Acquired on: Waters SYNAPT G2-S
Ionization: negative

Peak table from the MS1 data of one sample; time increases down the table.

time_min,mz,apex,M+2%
9.55,370.959,3.1e2,-
9.55,217.854,3.0e2,-
9.55,578.784,2.5e2,-
9.63,306.920,1.3e3,-
9.63,274.886,1.3e3,-
9.63,102.957,1.1e3,-
9.63,124.008,1.0e3,-
9.63,206.898,8.9e2,-
9.63,342.873,8.2e2,-
9.63,374.907,7.0e2,-
9.63,455.252,5.2e2,-
9.63,256.846,4.8e2,-
9.63,426.835,4.4e2,-
9.63,442.894,4.2e2,-
9.63,510.883,4.0e2,-
9.63,331.267,3.6e2,-
9.63,656.886,3.5e2,-
9.63,766.771,3.3e2,-
9.63,196.098,3.3e2,-
9.63,478.848,3.0e2,-
9.63,250.967,2.9e2,-
9.63,191.996,2.8e2,-
9.63,154.997,2.6e2,-
9.63,151.002,2.5e2,-
9.63,798.718,2.3e2,-
9.63,493.359,1.9e2,-
9.69,121.029,2.0e3,-
9.69,184.098,6.3e2,-
9.69,204.981,5.2e2,-
9.69,691.538,5.1e2,-
9.69,134.061,4.4e2,-
9.69,410.861,4.1e2,-
9.69,470.896,3.7e2,-
9.69,184.917,3.7e2,-
9.69,127.015,3.6e2,-
9.69,374.821,3.4e2,-
9.69,201.859,2.7e2,-
9.69,628.793,2.3e2,-
9.74,425.259,1.4e3,-
9.74,100.926,5.0e2,-
9.74,352.227,4.7e2,-
9.74,473.282,3.9e2,-
9.74,181.003,2.4e2,-
9.82,238.837,8.7e2,-
9.82,290.859,4.7e2,-
9.82,230.997,4.3e2,-
9.82,176.896,4.2e2,-
9.82,254.906,4.2e2,-
9.82,510.796,3.6e2,-
9.82,209.079,3.6e2,-
9.82,376.906,2.8e2,-
9.82,335.054,1.5e2,-
9.88,144.924,1.7e3,-
9.88,407.190,1.1e3,-
9.88,101.934,9.3e2,-
9.88,358.847,7.7e2,-
9.88,824.809,5.9e2,-
9.88,778.515,5.7e2,-
9.88,222.841,4.5e2,-
9.88,246.040,4.0e2,-
9.88,762.761,3.3e2,-
9.88,782.745,3.1e2,-
9.88,293.012,2.9e2,-
9.88,225.025,2.7e2,-
9.88,714.755,2.7e2,-
9.96,653.409,1.5e3,-
9.96,178.051,1.4e3,-
9.96,458.868,7.2e2,-
9.96,236.962,4.9e2,-
9.96,361.002,4.4e2,-
9.96,494.822,4.0e2,-
9.96,166.996,4.0e2,-
9.96,129.056,3.8e2,-
9.96,135.895,3.7e2,-
9.96,746.791,3.2e2,-
9.96,726.732,2.8e2,-
9.96,814.695,2.8e2,-
9.96,820.718,2.6e2,-
9.96,144.067,2.6e2,-
9.96,646.769,2.5e2,-
10.02,134.895,2.2e3,-
10.02,200.859,8.8e2,-
10.02,306.823,4.5e2,-
10.02,197.044,3.8e2,-
10.02,145.924,2.8e2,-
10.02,233.155,2.6e2,-
10.02,352.947,2.4e2,-
10.02,758.823,2.4e2,-
10.02,562.807,2.3e2,-
10.10,271.065,8.4e2,-
10.10,218.990,3.7e2,-
10.10,558.803,3.5e2,-
10.16,351.222,4.6e2,-
10.16,172.991,3.0e2,-
10.16,145.050,2.0e2,-
10.22,280.990,4.0e2,-
10.22,544.826,3.4e2,-
10.22,318.952,3.0e2,-
10.22,101.941,2.8e2,-
10.22,364.866,2.4e2,-
10.22,101.924,2.1e2,-
10.29,330.175,6.6e2,-
10.29,594.844,6.3e2,-
10.29,141.924,6.2e2,-
10.29,246.038,4.1e2,-
10.29,762.771,3.5e2,-
10.29,237.945,3.4e2,-
10.29,748.790,3.2e2,-
10.29,386.237,3.2e2,-
10.29,560.801,2.6e2,-
10.29,245.977,2.6e2,-
10.29,199.851,1.5e2,-
10.35,778.742,4.9e2,-
10.35,652.785,4.4e2,-
10.35,250.146,3.7e2,-
10.35,476.840,3.2e2,-
10.35,114.989,1.9e2,-
10.35,237.001,1.5e2,-
10.43,450.316,2.2e2,-
10.49,128.929,1.1e3,-
10.49,626.795,5.7e2,-
10.49,254.904,2.7e2,-
10.49,818.774,2.0e2,-
10.57,773.795,3.2e2,-
10.57,814.773,2.8e2,-
10.57,832.749,2.5e2,-
10.57,299.259,2.1e2,-
10.57,257.013,2.0e2,-
10.57,346.958,1.5e2,-
10.63,233.973,1.3e3,-
10.63,157.037,4.4e2,-
10.63,610.820,3.9e2,-
10.63,449.313,3.9e2,-
10.63,212.911,3.3e2,-
10.63,278.972,2.5e2,-
10.63,272.066,2.3e2,-
10.63,502.847,2.2e2,-
10.68,334.920,4.4e2,-
10.68,401.914,3.3e2,-
10.68,308.961,2.5e2,-
10.68,125.023,2.3e2,-
10.76,244.976,9.9e2,-
10.76,469.284,5.4e2,-
10.76,234.973,4.0e2,-
10.76,778.724,2.7e2,-
10.76,621.849,2.0e2,-
10.76,738.745,1.8e2,-
10.76,690.825,1.7e2,-
10.82,353.201,2.2e3,-
10.82,652.791,6.6e2,-
10.82,840.781,6.5e2,53
10.82,746.792,5.3e2,-
10.82,834.752,3.7e2,-
10.82,418.886,3.1e2,-
10.82,386.935,2.3e2,-
10.82,351.220,2.3e2,-
10.82,135.045,1.6e2,-
10.90,142.996,4.4e2,-
10.90,186.930,3.5e2,-
10.90,586.809,2.2e2,-
10.90,752.727,2.0e2,-
10.90,537.885,1.7e2,-
10.90,361.000,1.5e2,-
10.90,529.071,1.2e2,-
10.96,137.024,3.9e2,-
10.96,166.956,3.1e2,-
10.96,460.866,3.0e2,-
10.96,299.097,2.9e2,-
11.04,153.019,4.8e2,-
11.04,421.189,3.2e2,-
11.04,432.849,3.2e2,-
11.04,237.112,2.2e2,-
11.04,444.936,1.4e2,-
11.09,442.896,3.7e2,-
11.09,622.847,3.4e2,-
11.09,333.925,2.9e2,-
11.09,538.883,2.9e2,-
11.09,216.945,2.4e2,-
11.09,692.540,1.8e2,-
11.09,741.091,1.8e2,-
11.15,136.892,8.9e2,-
11.15,158.083,4.6e2,-
11.15,804.749,4.2e2,-
11.15,257.048,3.9e2,-
11.15,192.972,2.4e2,-
11.15,381.194,2.1e2,-
11.23,709.150,5.5e2,-
11.23,793.112,3.6e2,-
11.23,102.932,3.6e2,-
11.23,764.771,2.7e2,-
11.23,129.929,2.2e2,-
11.23,476.837,2.0e2,-
11.23,224.914,1.6e2,-
11.29,505.188,1.1e3,-
11.29,641.163,9.7e2,-
11.29,557.203,9.4e2,-
11.29,220.955,8.4e2,-
11.29,625.191,7.7e2,-
11.29,424.226,7.1e2,-
11.29,725.127,5.7e2,-
11.29,479.183,3.5e2,-
11.29,780.734,2.9e2,-
11.29,324.890,2.7e2,-
11.29,774.804,2.2e2,-
11.29,151.002,2.1e2,-
11.29,485.877,2.0e2,-
11.37,491.359,1.8e3,-
11.37,573.176,5.3e2,-
11.37,693.181,3.4e2,-
11.37,657.137,3.2e2,-
11.37,777.140,2.8e2,-
11.37,725.117,1.8e2,-
11.37,822.719,1.7e2,-
11.37,218.991,1.7e2,-
11.42,824.812,3.6e2,-
11.42,490.816,2.9e2,-
11.42,368.978,2.3e2,-
11.42,173.082,1.8e2,-
11.42,201.038,1.6e2,-
11.50,151.040,2.9e2,-
11.50,214.966,2.2e2,-
11.50,246.993,2.0e2,-
11.56,385.191,2.8e2,-
11.56,493.359,2.8e2,-
11.56,221.955,2.4e2,-
11.56,234.985,2.3e2,-
11.56,263.130,2.3e2,-
11.56,444.299,2.1e2,-
11.56,560.799,2.0e2,-
11.56,335.224,2.0e2,-
11.56,145.049,1.6e2,-
11.62,138.020,4.4e2,-
11.62,181.002,2.7e2,-
11.62,279.163,2.7e2,-
11.62,644.761,2.4e2,-
11.62,376.905,1.4e2,-
11.62,290.969,1.3e2,-
11.70,125.929,2.9e2,-
11.70,796.710,2.8e2,-
11.70,706.812,2.5e2,-
11.70,139.002,2.5e2,-
11.70,237.115,2.3e2,-
11.70,164.035,2.2e2,-
11.70,265.939,1.7e2,-
11.70,171.947,1.2e2,-
11.76,187.098,3.3e2,-
11.76,798.804,3.0e2,-
11.76,512.922,2.3e2,-
11.76,427.180,1.4e2,-
11.83,568.834,1.0e3,-
11.83,528.899,3.0e2,-
11.83,180.923,2.3e2,-
11.89,584.803,7.4e2,-
11.89,144.045,5.4e2,-
11.89,465.304,4.2e2,-
11.89,502.842,3.7e2,-
11.89,149.025,3.2e2,-
11.89,586.806,2.8e2,-
11.89,738.761,2.3e2,-
11.89,428.960,2.2e2,-
11.89,596.839,2.0e2,-
11.97,265.108,9.2e2,-
11.97,128.959,9.0e2,-
11.97,361.166,7.9e2,-
11.97,654.792,3.9e2,-
11.97,201.113,2.8e2,-
11.97,782.742,2.2e2,-
11.97,621.849,2.0e2,-
11.97,122.034,1.6e2,-
11.97,360.148,1.4e2,-
12.03,451.201,1.9e3,-
12.03,397.227,1.6e3,-
12.03,570.835,4.8e2,-
12.03,335.190,2.7e2,-
12.03,757.824,2.1e2,-
12.03,764.812,1.6e2,-
12.03,816.773,1.3e2,-
12.09,473.182,7.3e2,-
12.09,342.145,3.1e2,-
12.09,222.962,2.0e2,-
12.09,256.903,1.9e2,-
12.17,846.731,4.7e2,-
12.17,395.246,4.0e2,-
12.17,183.012,4.0e2,-
12.17,328.183,2.8e2,-
12.17,658.736,2.8e2,-
12.17,726.723,2.6e2,-
12.17,792.770,2.2e2,-
12.17,461.159,1.7e2,-
12.22,385.163,7.8e2,-
12.22,806.735,4.0e2,-
12.22,271.026,1.9e2,-
12.22,816.811,1.4e2,-
12.30,452.203,6.6e2,-
12.30,254.906,6.0e2,-
12.30,323.189,4.9e2,-
12.30,545.122,1.8e2,-
12.30,325.110,1.7e2,-
12.36,327.181,1.2e3,-
12.36,418.880,3.5e2,-
12.36,225.114,3.3e2,-
12.36,257.049,3.1e2,-
12.36,328.129,3.0e2,-
12.36,237.036,2.8e2,-
12.36,213.038,2.5e2,-
12.36,262.978,1.8e2,-
12.36,100.925,1.7e2,-
12.36,118.926,1.4e2,-
12.44,688.832,1.3e3,-
12.44,489.157,3.2e2,-
12.44,409.144,3.1e2,-
12.50,299.095,3.9e2,-
12.50,216.980,2.5e2,-
12.50,612.856,2.5e2,-
12.50,796.708,2.4e2,-
12.50,127.015,2.2e2,-
12.50,378.275,2.2e2,-
12.50,807.621,2.0e2,-
12.50,453.197,1.9e2,-
12.55,443.295,5.0e2,-
12.55,490.815,4.8e2,-
12.55,544.825,3.6e2,-
12.55,670.766,2.7e2,-
12.55,448.830,2.2e2,-
12.55,122.033,2.2e2,-
12.55,270.880,1.5e2,-
12.63,636.819,1.7e3,-
12.63,206.989,5.1e2,-
12.63,324.892,4.2e2,-
12.63,341.004,4.1e2,-
12.63,197.992,4.0e2,-
12.63,449.313,2.6e2,-
12.63,606.865,2.6e2,-
12.63,506.791,2.1e2,-
12.69,213.016,1.3e3,-
12.69,134.047,1.1e3,-
12.69,441.252,7.7e2,-
12.69,377.273,5.6e2,-
12.69,820.707,4.6e2,-
12.69,228.981,3.1e2,-
12.69,167.033,2.4e2,-
12.69,333.019,2.3e2,-
12.69,192.971,1.5e2,-
12.77,432.857,1.1e3,-
12.77,237.116,5.7e2,-
12.77,196.025,5.7e2,-
12.77,738.755,4.5e2,-
12.77,752.727,3.9e2,-
12.77,218.989,2.9e2,-
12.77,460.866,2.7e2,-
12.77,195.065,2.4e2,-
12.77,680.848,2.3e2,-
12.77,810.693,2.1e2,-
12.77,353.167,2.1e2,-
12.77,849.784,1.9e2,-
12.83,402.907,5.2e2,-
12.83,712.750,3.7e2,-
12.83,664.865,2.1e2,-
12.91,642.765,4.5e2,-
12.91,586.803,4.4e2,-
12.91,139.002,2.7e2,-
12.91,354.141,2.7e2,-
12.91,510.882,2.6e2,-
12.91,684.746,2.4e2,-
12.91,168.990,2.4e2,-
12.91,135.045,2.1e2,-
12.97,626.793,6.3e2,-
12.97,485.279,5.7e2,-
12.97,805.624,5.4e2,-
12.97,357.163,3.9e2,-
12.97,234.974,3.5e2,-
12.97,560.802,3.2e2,-
12.97,274.975,2.8e2,-
12.97,847.721,2.1e2,-
12.97,764.580,1.9e2,-
13.02,364.871,7.1e2,-
13.02,172.098,3.9e2,-
13.02,737.759,2.5e2,-
13.02,204.981,2.5e2,-
13.02,128.035,2.4e2,-
13.10,225.000,3.6e2,-
13.10,221.004,2.2e2,-
13.16,365.237,8.4e2,-
13.16,846.724,6.0e2,-
13.16,806.626,3.7e2,-
13.16,612.815,3.7e2,-
13.16,664.873,2.2e2,-
13.16,151.002,2.0e2,-
13.24,652.793,2.1e3,-
13.24,348.896,2.0e3,-
13.24,500.845,2.0e3,-
13.24,339.200,1.8e3,-
13.24,393.172,1.6e3,-
13.24,362.237,1.5e3,-
13.24,134.865,1.3e3,-
13.24,132.868,1.2e3,-
13.24,736.754,1.2e3,-
13.24,584.806,1.1e3,-
13.24,722.780,1.0e3,-
13.24,502.847,6.6e2,-
